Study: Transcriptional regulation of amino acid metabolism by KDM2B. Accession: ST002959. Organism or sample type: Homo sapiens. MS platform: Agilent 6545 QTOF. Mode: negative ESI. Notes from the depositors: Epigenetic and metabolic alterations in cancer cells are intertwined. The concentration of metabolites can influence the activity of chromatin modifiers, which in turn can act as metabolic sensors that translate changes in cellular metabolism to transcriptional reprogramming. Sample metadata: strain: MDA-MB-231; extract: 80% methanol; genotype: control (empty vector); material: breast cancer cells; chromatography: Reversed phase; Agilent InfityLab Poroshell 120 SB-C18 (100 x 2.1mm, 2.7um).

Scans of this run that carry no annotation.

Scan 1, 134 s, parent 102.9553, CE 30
1. 51.9421:575
2. 59.0122:999
3. 81.0589:623
4. 89.9444:689

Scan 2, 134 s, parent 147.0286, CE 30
1. 68.9092:192
2. 70.0284:173
3. 77.9636:213
4. 85.0276:568
5. 87.0070:999
6. 89.0227:238
7. 91.1201:183
8. 102.9475:259
9. 147.0290:755

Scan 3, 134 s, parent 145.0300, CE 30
1. 87.0246:181
2. 101.0040:258
3. 102.0547:77
4. 128.0334:71
5. 145.0305:999

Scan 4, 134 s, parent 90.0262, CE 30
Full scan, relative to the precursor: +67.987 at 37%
1. 50.9399:125
2. 71.0125:373
3. 72.9912:174
4. 87.0069:173
5. 90.0262:999

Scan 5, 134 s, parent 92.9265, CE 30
1. 69.9490:81
2. 71.5910:159
3. 76.8608:81
4. 92.9270:999

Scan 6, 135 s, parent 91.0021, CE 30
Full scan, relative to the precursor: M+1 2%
1. 59.5913:532
2. 65.1149:578
3. 68.8268:540
4. 71.7867:999
5. 72.9918:726
6. 79.6529:556
7. 80.7394:562

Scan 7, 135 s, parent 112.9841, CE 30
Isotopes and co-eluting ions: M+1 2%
1. 68.9944:999
2. 69.9973:15
3. 71.0710:10
4. 92.0537:12
5. 112.9839:63

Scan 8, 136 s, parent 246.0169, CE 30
1. 78.9576:404
2. 88.0391:21
3. 96.9685:999
4. 101.0039:17
5. 115.0018:33
6. 125.1135:16
7. 129.1022:63
8. 130.0860:25
9. 148.1634:17
10. 188.0571:29
11. 201.1246:60
12. 246.0162:18

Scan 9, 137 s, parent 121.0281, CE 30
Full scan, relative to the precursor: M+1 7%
1. 58.9928:17
2. 80.7848:12
3. 97.7238:30
4. 121.0284:999

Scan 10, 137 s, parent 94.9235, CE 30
1. 63.6229:108
2. 71.3451:365
3. 74.0368:113
4. 74.1839:129
5. 94.9239:999

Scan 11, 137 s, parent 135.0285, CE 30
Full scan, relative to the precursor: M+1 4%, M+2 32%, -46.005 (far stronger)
1. 72.9912:366
2. 75.0076:999
3. 87.0069:409
4. 107.0342:711
5. 120.0593:379
6. 135.0284:764

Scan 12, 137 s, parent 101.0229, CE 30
1. 56.6598:955
2. 57.0330:980
3. 96.8049:999

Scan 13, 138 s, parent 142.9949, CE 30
1. 55.1704:283
2. 71.4321:845
3. 75.0070:999
4. 90.2470:312
5. 91.5075:312
6. 95.8410:297
7. 127.1558:352

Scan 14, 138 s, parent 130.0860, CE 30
1. 65.7620:44
2. 71.4361:45
3. 71.5754:52
4. 88.0392:999
5. 89.0419:74
6. 91.2448:43
7. 96.2158:45
8. 130.0860:885

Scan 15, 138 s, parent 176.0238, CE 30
1. 72.9914:47
2. 75.0070:38
3. 78.9577:999
4. 92.9941:26
5. 100.0071:265
6. 101.0039:863
7. 112.9999:20
8. 117.0177:18
9. 118.9651:20
10. 131.0139:72
11. 132.0341:45
12. 133.0298:101
13. 145.0288:87
14. 146.0246:460
15. 146.9597:134
16. 153.1400:10
17. 158.9233:354
18. 174.0078:50

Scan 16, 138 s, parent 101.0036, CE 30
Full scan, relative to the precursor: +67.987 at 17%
1. 57.0330:68
2. 72.0998:59
3. 101.0037:999

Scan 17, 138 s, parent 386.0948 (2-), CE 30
1. 56.7072:96
2. 74.0229:93
3. 91.0377:85
4. 92.2559:89
5. 101.0231:582
6. 108.3882:88
7. 128.0347:604
8. 131.1564:92
9. 143.0451:875
10. 170.6178:88
11. 175.0176:105
12. 179.0455:252
13. 197.0562:181
14. 210.0871:400
15. 226.0836:119
16. 254.0786:465
17. 272.0878:999
18. 273.0913:94
19. 286.6441:102
20. 304.0636:571
21. 305.0661:182
22. 306.0748:489
23. 307.0774:99
24. 338.0455:164
25. 383.9716:105
26. 386.0999:179
27. 400.4857:98
28. 491.4932:111
29. 758.2349:96

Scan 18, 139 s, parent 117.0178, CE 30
1. 72.0076:137
2. 73.0280:999
3. 99.9237:268

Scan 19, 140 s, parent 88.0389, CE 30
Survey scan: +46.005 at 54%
1. 71.0126:363
2. 72.8512:84
3. 82.4386:64
4. 88.0390:999

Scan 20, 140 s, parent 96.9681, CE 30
1. 78.9576:999
2. 79.9559:13

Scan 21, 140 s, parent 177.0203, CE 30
1. 58.9933:12
2. 75.0070:13
3. 78.9576:999
4. 92.9941:18
5. 100.0071:104
6. 101.0039:846
7. 102.0068:17
8. 103.0010:11
9. 113.0011:20
10. 119.0143:16
11. 131.0142:69
12. 132.0341:16
13. 133.0297:161
14. 134.0250:27
15. 141.8677:12
16. 146.0247:239
17. 158.9251:362
18. 174.0074:26
19. 175.0041:162

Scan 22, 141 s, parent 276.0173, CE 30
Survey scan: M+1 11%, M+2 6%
1. 72.9109:34
2. 103.9183:121
3. 128.0334:46
4. 130.0860:47
5. 132.9527:39
6. 146.0447:64
7. 186.0215:999
8. 204.0316:145
9. 230.0130:277
10. 247.0258:49
11. 248.0232:483

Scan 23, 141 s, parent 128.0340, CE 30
1. 61.9840:33
2. 76.9497:39
3. 82.0283:41
4. 128.0333:999

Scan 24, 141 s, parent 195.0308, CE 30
1. 61.0089:258
2. 75.0070:261
3. 78.9575:579
4. 89.0035:570
5. 96.9686:760
6. 109.9745:85
7. 116.9985:257
8. 119.0156:87
9. 128.0344:382
10. 130.0156:83
11. 130.9913:575
12. 134.0250:87
13. 137.1470:87
14. 160.8405:999
15. 164.0374:104
16. 190.0045:120
17. 190.9996:178
18. 193.0159:161
19. 195.0307:249

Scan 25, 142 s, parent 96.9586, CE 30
1. 78.9576:999
2. 79.9559:18
3. 96.9586:445

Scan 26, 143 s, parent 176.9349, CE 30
1. 57.9965:12
2. 72.9912:11
3. 75.0076:10
4. 78.9576:999
5. 92.9941:20
6. 100.0071:131
7. 101.0039:959
8. 102.0078:14
9. 113.0011:24
10. 115.0193:14
11. 131.0140:64
12. 132.0341:33
13. 133.0298:171
14. 134.0250:17
15. 146.0246:288
16. 147.0289:11
17. 158.9252:364
18. 174.0074:39
19. 175.0043:207
20. 176.9351:596

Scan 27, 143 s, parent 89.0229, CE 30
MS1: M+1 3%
1. 71.0125:34
2. 72.9912:11
3. 87.0069:28
4. 89.0227:999

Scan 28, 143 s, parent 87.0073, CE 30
1. 52.6977:96
2. 54.6874:113
3. 70.3446:325
4. 80.1134:101
5. 83.0396:107
6. 87.0070:999

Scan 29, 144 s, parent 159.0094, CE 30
1. 59.0126:8
2. 61.9868:18
3. 71.0119:10
4. 72.0447:12
5. 72.9912:12
6. 75.0070:22
7. 88.0383:11
8. 97.0638:13
9. 100.0071:61
10. 101.0038:150
11. 114.9878:10
12. 130.9828:50
13. 157.0641:10
14. 159.0089:999

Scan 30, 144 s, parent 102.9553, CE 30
1. 57.0330:146
2. 59.0123:999
3. 74.9608:182

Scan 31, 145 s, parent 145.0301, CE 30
1. 87.0246:236
2. 101.0039:203
3. 102.0547:52
4. 145.0305:999

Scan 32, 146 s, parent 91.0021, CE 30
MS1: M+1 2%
1. 53.1149:548
2. 53.7876:607
3. 71.7861:999
4. 75.4794:515

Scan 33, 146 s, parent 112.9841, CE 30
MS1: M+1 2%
1. 68.9945:999
2. 69.9978:10
3. 112.9841:64

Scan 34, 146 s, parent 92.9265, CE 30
1. 53.6509:168
2. 62.8843:167
3. 71.5720:302
4. 72.1103:150
5. 73.8517:168
6. 92.9261:999

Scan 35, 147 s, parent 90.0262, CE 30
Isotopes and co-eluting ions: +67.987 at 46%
1. 51.0646:134
2. 69.0848:167
3. 71.0125:326
4. 72.9918:180
5. 90.0261:999

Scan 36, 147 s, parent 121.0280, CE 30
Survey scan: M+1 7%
1. 54.4824:13
2. 57.8377:13
3. 69.6227:94
4. 75.3837:12
5. 78.8088:12
6. 94.0285:14
7. 97.7165:22
8. 114.2417:14
9. 121.0284:999

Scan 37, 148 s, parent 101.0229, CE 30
1. 57.0330:999
2. 72.8518:983

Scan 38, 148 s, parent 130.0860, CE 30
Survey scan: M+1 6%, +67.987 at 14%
1. 87.0439:18
2. 88.0391:43
3. 127.1313:11
4. 130.0859:999

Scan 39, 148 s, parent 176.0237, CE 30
1. 71.0289:16
2. 72.9920:64
3. 75.0070:61
4. 78.9577:930
5. 92.9941:18
6. 100.0071:272
7. 101.0039:999
8. 113.0011:19
9. 117.0345:27
10. 118.9651:22
11. 130.0170:17
12. 131.0137:74
13. 132.0341:44
14. 133.0296:137
15. 145.0288:60
16. 146.0262:546
17. 146.9596:160
18. 147.9634:18
19. 158.9250:350
20. 174.0075:53

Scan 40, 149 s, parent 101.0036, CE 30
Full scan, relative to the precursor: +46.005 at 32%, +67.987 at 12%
1. 71.4309:97
2. 72.0441:49
3. 98.1688:46
4. 101.0040:999
